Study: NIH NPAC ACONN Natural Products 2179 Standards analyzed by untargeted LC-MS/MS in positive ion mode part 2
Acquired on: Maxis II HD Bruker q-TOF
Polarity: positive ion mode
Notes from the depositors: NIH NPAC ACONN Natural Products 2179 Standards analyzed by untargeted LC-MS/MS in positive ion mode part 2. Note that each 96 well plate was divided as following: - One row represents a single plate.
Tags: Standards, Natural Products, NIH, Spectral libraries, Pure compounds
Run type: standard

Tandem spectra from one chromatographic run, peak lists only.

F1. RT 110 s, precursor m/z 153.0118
- MAJOR: 141.986 141.015 140.981 139.006 124.990 123.010 122.969 118.014 110.019 104.995 101.017 97.008 90.981 78.997
- MINOR: 124.168 108.992 104.957 97.092

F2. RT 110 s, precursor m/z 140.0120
- MAJOR: 124.966 122.966 117.010 110.010 108.972 106.955 104.995 101.988 99.004 97.008 88.987 78.996
- MINOR: 134.957 127.989 125.973 123.958 109.936 103.994

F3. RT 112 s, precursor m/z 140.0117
- MAJOR: 124.966 110.009 104.960 99.005 97.007 88.993 80.992 79.020 78.996
- MINOR: 127.952 125.970 125.000 119.957 119.013 118.995 110.126 109.943 102.996

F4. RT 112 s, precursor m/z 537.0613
- MAJOR: 478.058 477.055 314.998 253.001 234.993 168.963 152.968 134.957
- MINOR: 459.006 294.994 271.009 244.993 216.975 176.986 162.967 158.975 150.950 147.042

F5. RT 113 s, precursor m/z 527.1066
- MAJOR: 468.101 467.100 306.049 305.045 261.054 159.007 143.013
- MINOR: 469.102 449.081 290.025 287.033 262.058 261.007 245.042 235.040 209.027 201.020 140.996

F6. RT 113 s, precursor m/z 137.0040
- MAJOR: 116.007 104.014 95.999 95.009 86.993 86.003 77.988
- MINOR: 112.072 104.999 103.993 99.006 96.996 95.979 87.997 87.930 85.981 79.018 78.988

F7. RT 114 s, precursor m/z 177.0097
- MAJOR: 117.004 116.006 105.013 104.015 96.007 95.009 86.003
- MINOR: 147.007 146.007 126.010 125.012 117.999 108.994 96.999 91.054 87.995 86.995 77.989

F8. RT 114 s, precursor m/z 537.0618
- MAJOR: 478.067 477.053 477.009 352.144 314.998 314.099 252.998 244.994 204.981 168.963 152.963 150.942 134.953
- MINOR: 476.204 380.091 235.986 235.002 162.956

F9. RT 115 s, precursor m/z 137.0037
- MAJOR: 116.009 104.015 97.005 95.999 95.009 87.996 86.992 86.001 77.987
- MINOR: 127.007 125.009 119.919 114.922 109.987 105.005 88.111 87.928 87.017

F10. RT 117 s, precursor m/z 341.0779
- MAJOR: 303.067 302.069 287.060 273.070 272.065 264.078 263.061 263.039 211.053 197.043 192.099 172.084 171.003 153.072 152.991 134.979 91.057 79.021

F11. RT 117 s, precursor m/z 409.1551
- MAJOR: 393.159 392.144 391.140 345.133 251.106 223.107 213.089 211.113 210.104 208.089 161.101
- MINOR: 393.118 270.128 252.119 235.112 198.101 197.095 195.118

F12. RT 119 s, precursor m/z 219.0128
- MAJOR: 159.008 158.956 151.042 143.984 141.004
- MINOR: 201.000 177.102 168.955 163.029 160.079 146.082 144.969 141.990 125.973 122.982 120.977 105.045 99.003
